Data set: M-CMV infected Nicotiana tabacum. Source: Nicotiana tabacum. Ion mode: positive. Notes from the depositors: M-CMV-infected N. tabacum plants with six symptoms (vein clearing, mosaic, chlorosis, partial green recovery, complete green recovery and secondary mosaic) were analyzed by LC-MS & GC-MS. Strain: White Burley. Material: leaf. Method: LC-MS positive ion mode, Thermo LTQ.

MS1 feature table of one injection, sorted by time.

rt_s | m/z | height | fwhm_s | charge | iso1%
316 | 340.3 | 3.1e5 | 2 | 1 | 28
316 | 701.5 | 2.6e5 | 2 | 1 | 33
316 | 339.6 | 1.3e5 | 4 | - | -
316 | 696.3 | 8.2e4 | 3 | 1 | 45
316 | 249.3 | 1.4e5 | 2 | 1 | 17
316 | 671.6 | 1.1e5 | 2 | 1 | 34
317 | 338.5 | 2.2e5 | 4 | - | -
317 | 359.5 | 9.9e4 | 4 | - | -
318 | 360.1 | 1.3e6 | 2 | 1 | 25
318 | 365.3 | 4.5e5 | 2 | 1 | 24
319 | 287.3 | 1.4e5 | 2 | - | -
319 | 279.2 | 5.2e6 | 3 | 1 | 17
319 | 579.0 | 1.3e6 | 2 | 1 | 30
319 | 573.5 | 1.2e6 | 2 | - | -
319 | 301.3 | 9.6e5 | 3 | 1 | 18
319 | 572.6 | 3.4e5 | 4 | - | -
319 | 574.9 | 1.6e5 | 1 | 1 | 19
320 | 295.8 | 6.4e5 | 2 | 1 | 16
320 | 509.5 | 2.3e5 | 2 | 1 | 23
320 | 295.0 | 2.3e5 | 3 | - | -
320 | 504.3 | 2.0e5 | 1 | 1 | 32
320 | 329.4 | 7.1e4 | 4 | - | -
321 | 399.3 | 1.1e5 | 2 | - | -
323 | 288.2 | 1.1e5 | 4 | - | -
323 | 310.3 | 1.2e5 | 2 | - | -
324 | 699.6 | 3.9e5 | 2 | - | -
324 | 694.3 | 2.2e5 | 2 | 1 | 34
324 | 295.3 | 7.5e4 | 3 | - | -
324 | 289.3 | 4.0e6 | 2 | 1 | 26
324 | 635.2 | 1.7e6 | 2 | 1 | 37
324 | 271.3 | 1.2e6 | 2 | 1 | 19
324 | 329.4 | 1.2e6 | 2 | 1 | 22
324 | 559.5 | 2.6e5 | 2 | 1 | 52
324 | 577.5 | 2.4e5 | 1 | - | -
324 | 880.0 | 1.3e5 | 4 | 1 | 69
324 | 790.4 | 9.1e4 | 2 | - | -
324 | 885.7 | 7.0e4 | 2 | - | -
325 | 397.2 | 7.7e4 | 2 | - | -
325 | 324.0 | 2.1e6 | 1 | 1 | 19
326 | 304.1 | 1.7e6 | 2 | 1 | 19
